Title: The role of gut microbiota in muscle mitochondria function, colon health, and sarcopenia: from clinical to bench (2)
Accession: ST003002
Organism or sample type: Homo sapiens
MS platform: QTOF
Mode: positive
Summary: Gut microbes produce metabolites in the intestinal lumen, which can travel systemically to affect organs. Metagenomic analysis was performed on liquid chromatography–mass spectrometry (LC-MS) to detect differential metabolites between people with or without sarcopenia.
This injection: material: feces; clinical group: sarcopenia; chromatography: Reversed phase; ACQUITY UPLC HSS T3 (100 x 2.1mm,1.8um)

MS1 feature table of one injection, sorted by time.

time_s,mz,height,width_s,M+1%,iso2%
148,337.176,4.0e2,6,-,-
148,341.180,3.7e2,3,-,-
148,219.113,3.5e2,3,-,-
148,197.117,3.1e2,6,-,-
148,256.964,1.3e3,38,-,-
148,276.123,5.9e2,3,-,-
148,297.145,5.3e2,3,-,-
148,285.191,4.3e2,4,-,-
148,266.175,4.1e2,2,-,-
148,289.939,3.6e2,17,-,-
149,285.148,5.0e2,4,-,-
149,458.224,4.6e2,2,-,-
149,232.133,3.7e2,4,-,-
149,91.015,3.4e2,7,-,-
150,309.180,9.6e2,4,-,-
150,417.343,6.3e2,2,-,-
150,57.071,5.4e2,3,-,-
150,102.091,4.7e2,5,-,-
150,218.118,4.2e2,5,-,-
150,306.134,7.0e2,6,-,-
150,85.065,2.9e2,6,-,-
151,313.176,1.0e3,4,-,-
151,222.148,1.0e3,4,-,-
151,225.159,3.9e2,8,-,-
151,250.107,3.8e2,2,-,-
151,246.114,3.1e2,2,-,-
151,308.110,1.1e3,3,-,-
151,81.070,8.2e2,4,-,-
151,238.106,4.4e2,2,-,-
151,111.984,3.3e2,5,-,-
152,174.113,8.0e2,3,-,-
152,268.117,4.7e2,3,-,-
152,127.075,4.4e2,43,-,-
152,258.217,4.3e2,2,-,-
152,279.170,4.2e2,11,-,-
152,294.170,3.0e2,3,-,-
152,196.095,1.1e3,4,-,-
152,239.140,7.6e2,3,-,-
152,377.178,6.8e2,7,-,-
152,250.143,6.2e2,3,-,-
152,251.139,5.2e2,4,-,-
152,303.170,4.9e2,3,-,-
152,252.161,3.0e2,2,-,-
152,225.126,2.9e2,2,-,-
153,212.103,6.9e2,3,-,-
153,242.149,3.9e2,3,-,-
153,183.101,3.6e2,4,-,-
153,272.936,3.5e2,17,-,-
153,224.128,1.2e3,4,-,-
153,188.165,9.1e2,3,-,-
153,279.095,3.9e2,2,-,-
154,265.156,1.3e3,6,-,-
154,190.050,4.8e2,4,-,-
154,120.080,4.1e2,4,-,-
154,150.127,3.9e2,14,-,-
154,465.194,3.8e2,2,-,-
154,256.190,3.4e2,2,-,-
154,298.110,9.4e2,3,-,-
154,313.154,6.8e2,4,-,-
154,337.177,5.4e2,8,-,-
154,311.196,4.5e2,3,-,-
155,235.144,4.0e2,6,-,-
155,156.978,3.6e2,5,-,-
155,291.135,2.9e2,3,-,-
155,214.122,2.8e2,3,-,-
155,277.155,2.5e2,4,-,-
155,326.037,8.8e2,3,-,-
155,234.148,5.3e2,3,-,-
155,334.131,3.9e2,2,-,-
155,259.939,2.9e2,2,-,-
156,284.161,5.2e2,3,-,-
156,316.222,5.0e2,3,-,-
156,126.021,3.3e2,6,-,-
156,314.180,1.3e3,3,-,-
156,114.092,1.1e3,4,-,-
156,400.181,4.9e2,2,-,-
156,260.090,4.1e2,2,-,-
157,180.100,1.6e3,3,-,-
157,156.102,1.0e3,3,-,-
157,238.106,1.4e3,3,-,-
157,245.186,1.4e3,3,-,-
157,174.113,7.1e2,3,-,-
157,304.120,4.1e2,4,-,-
157,230.096,3.7e2,3,-,-
157,268.119,3.3e2,8,-,-
158,98.962,3.8e2,5,-,-
158,70.065,3.0e2,8,-,-
158,198.113,1.7e3,3,-,-
158,317.150,3.2e2,7,-,-
158,56.966,2.9e2,8,-,-
158,153.980,2.9e2,5,-,-
159,214.108,6.1e2,4,-,-
159,281.186,5.7e2,4,-,-
159,278.102,5.5e2,6,-,-
159,308.111,4.6e2,2,-,-
159,290.139,4.0e2,7,-,-
159,335.120,3.7e2,3,-,-
159,261.128,3.4e2,6,-,-
159,321.131,1.6e3,2,19,-
159,293.149,1.1e3,4,-,-
159,272.128,8.6e2,4,-,-
159,313.140,6.9e2,2,-,-
159,247.144,5.0e2,5,-,-
159,155.070,3.7e2,7,-,-
159,176.988,3.5e2,4,-,-
160,421.167,1.8e3,3,-,-
160,257.185,1.1e3,5,-,-
160,232.063,3.4e2,2,-,-
160,236.091,3.1e2,3,-,-
160,320.196,7.6e2,5,-,-
160,166.087,6.9e2,3,-,-
160,138.092,6.3e2,2,-,-
160,343.187,5.3e2,10,-,-
161,386.228,8.1e2,3,-,-
161,252.159,6.9e2,3,-,-
161,184.096,5.5e2,3,-,-
161,367.099,3.9e2,2,-,-
161,262.118,3.9e2,2,-,-
161,199.095,3.7e2,19,-,-
161,260.126,3.0e2,4,-,-
161,460.275,8.1e2,3,-,-
161,363.191,6.6e2,4,-,-
161,130.065,6.2e2,6,-,-
161,211.110,4.4e2,3,-,-
161,258.112,3.6e2,5,-,-
161,292.119,3.4e2,4,-,-
162,169.086,7.1e2,17,-,-
162,86.061,6.6e2,3,-,-
162,294.170,5.1e2,3,-,-
162,255.121,4.1e2,33,-,-
162,97.065,3.9e2,5,-,-
162,188.164,1.5e3,4,-,-
162,222.172,7.6e2,4,-,-
162,309.155,5.1e2,2,-,-
163,313.187,1.2e3,3,-,-
163,254.102,8.8e2,4,-,-
163,159.149,7.4e2,3,-,-
163,215.102,6.6e2,7,-,-
163,151.075,6.2e2,34,-,-
163,128.107,6.0e2,2,-,-
163,237.160,1.5e3,4,-,-
163,311.106,6.8e2,3,-,-
163,359.227,6.2e2,3,-,-
163,339.191,5.5e2,14,-,-
163,288.124,3.7e2,4,-,-
163,91.015,3.6e2,11,-,-
163,137.060,3.6e2,4,-,-
163,291.136,3.4e2,11,-,-
164,373.233,1.3e3,3,23,-
164,324.191,8.7e2,3,-,-
164,197.124,6.4e2,5,-,-
164,139.075,3.1e2,13,-,-
164,85.065,2.5e2,3,-,-
164,260.103,1.3e3,3,-,-
164,371.264,9.2e2,3,-,-
164,288.183,8.2e2,3,-,-
164,318.202,6.3e2,8,-,-
164,278.112,5.2e2,3,-,-
164,393.247,4.0e2,2,-,-
164,230.117,4.0e2,10,-,-
164,171.101,3.9e2,10,-,-
164,79.055,3.1e2,4,-,-
164,72.081,2.8e2,2,-,-
165,244.133,1.8e3,4,15,-
165,300.095,8.3e2,3,-,-
165,264.134,8.2e2,3,-,-
165,444.243,7.1e2,2,-,-
165,236.164,6.6e2,7,-,-
165,314.195,8.9e2,6,-,-
165,120.080,4.7e2,6,-,-
165,155.107,3.2e2,13,-,-
165,218.081,3.1e2,3,-,-
166,152.034,8.1e2,3,-,-
166,234.148,7.9e2,5,-,-
166,365.171,6.6e2,3,-,-
166,384.213,6.5e2,3,-,-
166,267.169,4.9e2,10,-,-
166,220.107,4.7e2,3,-,-
166,180.102,4.4e2,3,-,-
166,188.073,4.0e2,4,-,-
166,355.189,3.3e2,5,-,-
166,310.128,2.9e2,3,-,-
166,259.165,4.1e2,3,-,-
166,184.097,3.7e2,2,-,-
166,181.085,3.4e2,16,-,-
166,283.115,2.7e2,5,-,-
167,251.175,1.7e3,3,-,-
167,156.102,1.1e3,18,-,-
167,224.032,8.9e2,4,-,-
167,195.101,8.1e2,26,-,-
167,259.042,4.5e2,3,-,-
167,279.132,4.4e2,3,-,-
167,141.091,4.3e2,34,-,-
167,125.059,3.2e2,4,-,-
167,253.105,6.6e2,18,-,-
167,281.148,6.0e2,9,-,-
167,251.090,5.8e2,37,-,-
167,244.190,4.3e2,2,-,-
167,174.149,4.1e2,2,-,-
167,301.119,3.9e2,7,-,-
167,225.159,3.8e2,8,-,-
167,137.060,3.1e2,2,-,-
167,223.096,3.0e2,7,-,-
168,285.181,1.7e3,3,-,-
168,144.081,4.9e2,5,-,-
168,249.160,3.4e2,8,-,-
168,306.136,3.0e2,3,-,-
168,465.193,1.3e3,3,-,-
168,298.097,1.1e3,3,-,-
168,217.191,6.6e2,3,-,-
168,209.078,5.6e2,26,-,-
168,345.212,5.0e2,4,-,-
168,136.061,4.6e2,3,-,-
168,222.078,2.7e2,5,-,-
169,201.069,1.3e3,3,-,-
169,290.140,6.0e2,4,-,-
169,597.235,3.9e2,2,-,-
169,332.217,3.5e2,4,-,-
169,313.212,3.4e2,3,-,-
169,259.144,3.0e2,7,-,-
169,123.081,2.9e2,4,-,-
169,174.113,1.1e3,9,-,-
169,237.110,3.9e2,15,-,-
169,327.136,3.8e2,5,-,-
169,241.106,3.3e2,12,-,-
170,214.108,1.6e3,3,-,-
170,182.081,8.3e2,2,-,-
170,260.186,8.3e2,3,-,-
170,263.100,7.3e2,2,-,-
170,211.096,7.0e2,22,-,-
170,250.106,5.3e2,2,-,-
170,252.104,4.0e2,3,-,-
170,488.270,3.7e2,2,-,-
170,229.098,7.0e2,4,-,-
170,233.128,6.2e2,4,-,-
170,228.123,5.2e2,3,-,-
170,166.087,3.9e2,4,-,-
170,258.134,3.7e2,2,-,-
170,377.141,3.6e2,2,-,-
170,79.055,3.5e2,4,-,-
170,300.193,3.1e2,3,-,-
170,288.188,2.8e2,2,-,-
170,91.015,2.6e2,3,-,-
171,130.159,1.8e3,3,-,-
171,218.175,1.4e3,3,-,-
171,153.091,9.0e2,41,-,-
171,314.174,7.9e2,3,-,-
171,414.295,7.5e2,2,-,-
171,266.100,6.7e2,3,-,-
171,247.107,6.5e2,4,-,-
171,256.190,5.3e2,6,-,-
171,239.137,4.8e2,10,-,-
171,226.109,4.7e2,4,-,-
171,227.082,4.6e2,2,-,-
171,201.104,4.3e2,4,-,-
171,238.107,4.1e2,6,-,-
171,372.186,3.3e2,2,-,-
171,98.962,3.2e2,3,-,-
171,289.939,3.2e2,7,-,-
171,160.134,3.1e2,10,-,-
171,126.998,2.7e2,4,-,-
171,93.070,2.5e2,8,-,-
171,302.207,7.9e2,4,-,-
171,244.118,7.3e2,3,-,-
171,341.178,5.6e2,2,-,-
171,216.123,5.5e2,7,-,-
171,235.143,5.1e2,2,-,-
171,146.060,3.3e2,4,-,-
172,212.139,7.7e2,3,-,-
172,306.155,7.7e2,2,-,-
172,212.092,5.1e2,2,-,-
172,256.133,5.1e2,3,-,-
172,360.212,4.8e2,3,-,-
172,199.089,4.5e2,6,-,-
172,172.988,3.2e2,3,-,-
172,72.081,2.9e2,4,-,-
172,180.978,1.4e3,156,-,-
172,91.055,1.3e3,4,-,-
172,288.191,5.7e2,2,-,-
172,388.243,5.5e2,3,-,-
172,243.146,3.8e2,2,-,-
172,272.937,3.1e2,7,-,-
173,252.122,5.9e2,3,-,-
173,321.180,1.5e3,4,-,-
173,232.097,1.2e3,3,-,-
174,377.178,2.5e2,4,-,-
174,291.171,7.4e2,3,-,-
174,250.108,3.4e2,2,-,-
175,305.152,1.2e3,5,-,-
175,359.178,3.4e2,3,-,-
175,303.134,1.1e3,5,-,-
175,357.165,6.2e2,3,-,-
175,239.175,5.5e2,5,-,-
175,144.102,3.5e2,2,-,-
175,184.112,3.3e2,3,-,-
175,251.132,2.6e2,4,-,-
175,247.112,2.4e2,2,-,-
176,144.081,1.1e3,4,-,-
176,217.098,7.4e2,3,-,-
176,99.044,7.3e2,34,-,-
176,191.155,7.2e2,6,-,-
176,237.120,6.1e2,2,-,-
176,201.069,3.9e2,2,-,-
176,315.135,3.2e2,12,-,-
176,160.076,2.9e2,4,-,-
176,126.998,2.5e2,3,-,-
176,435.183,1.7e3,3,-,-
176,171.092,1.3e3,4,-,-
176,169.077,1.2e3,5,-,-
176,95.049,6.7e2,33,-,-
176,155.070,5.5e2,11,-,-
176,262.981,3.5e2,7,-,-
176,172.097,3.2e2,3,-,-
176,295.115,2.7e2,5,-,-
177,263.139,1.1e3,4,-,-
177,308.185,6.5e2,4,-,-
177,213.112,6.2e2,35,-,-
177,479.209,5.0e2,5,-,-
177,162.055,4.0e2,2,-,-
177,111.044,3.5e2,3,-,-
177,98.962,3.4e2,7,-,-
177,155.107,3.4e2,3,-,-
177,250.144,3.7e2,2,-,-
177,363.191,3.5e2,6,-,-
177,97.065,3.1e2,8,-,-
177,359.163,3.0e2,5,-,-
178,214.154,1.2e3,3,-,-
178,287.233,5.4e2,3,-,-
178,193.084,4.9e2,40,-,-
178,249.160,3.2e2,4,-,-
178,80.050,3.0e2,2,-,-
178,123.081,2.8e2,4,-,-
178,139.075,5.4e2,3,-,-
178,355.186,5.1e2,5,-,-
178,93.070,3.9e2,17,-,-
178,167.070,3.9e2,3,-,-
179,158.979,6.5e2,3,-,-
179,225.073,5.2e2,3,-,-
179,69.994,4.1e2,23,-,-
179,299.141,3.6e2,6,-,-
179,169.122,3.6e2,7,-,-
179,247.144,3.1e2,5,-,-
179,135.081,2.6e2,4,-,-
179,148.076,1.1e3,3,-,-
179,240.134,4.3e2,3,-,-
179,107.086,3.0e2,2,-,-
179,272.937,2.9e2,5,-,-
179,292.166,2.9e2,2,-,-
180,405.165,7.7e2,3,-,-
180,212.130,5.1e2,3,-,-
180,340.211,4.9e2,3,-,-
180,297.131,2.8e2,6,-,-
180,279.170,8.1e2,4,-,-
180,313.174,6.1e2,3,-,-
180,339.192,3.6e2,8,-,-
181,269.147,8.6e2,2,-,-
181,345.237,6.5e2,3,-,-
181,126.091,6.3e2,2,-,-
181,265.155,4.2e2,4,-,-
181,107.050,4.0e2,4,-,-
181,337.175,4.0e2,12,-,-
181,329.150,3.2e2,6,-,-
181,376.222,3.1e2,3,-,-
181,281.099,2.6e2,4,-,-
181,236.164,1.3e3,6,-,-
181,265.105,9.1e2,16,-,-
181,164.071,5.0e2,3,-,-
181,348.191,4.3e2,3,-,-
181,239.129,3.5e2,3,-,-
181,304.165,2.7e2,3,-,-
181,179.108,2.2e2,4,-,-
182,225.122,1.8e3,2,-,-
182,191.107,1.3e3,3,-,-
182,349.176,9.0e2,4,-,-
182,241.203,7.6e2,3,-,-
182,281.149,6.9e2,8,-,-
182,95.085,6.7e2,7,-,-
182,264.159,4.8e2,3,-,-
182,312.193,4.0e2,3,-,-
182,237.163,3.1e2,3,-,-
182,223.044,1.6e3,3,-,-
182,435.183,1.1e3,3,-,-
182,173.096,1.0e3,2,-,-
182,227.127,7.9e2,17,-,-
182,113.096,7.2e2,4,-,-
182,307.165,7.0e2,14,-,-
182,283.065,6.5e2,2,-,-
182,264.070,6.3e2,3,-,-
182,207.078,6.0e2,3,-,-
182,113.986,5.9e2,2,-,-
182,249.111,5.2e2,14,-,-
182,109.064,4.4e2,37,-,-
182,146.117,4.4e2,5,-,-
182,217.155,4.3e2,6,-,-
182,239.175,4.2e2,3,-,-
182,338.198,4.0e2,5,-,-
182,235.095,3.5e2,13,-,-
182,56.966,3.1e2,5,-,-
182,248.092,3.0e2,2,-,-
183,311.196,1.4e3,8,-,-
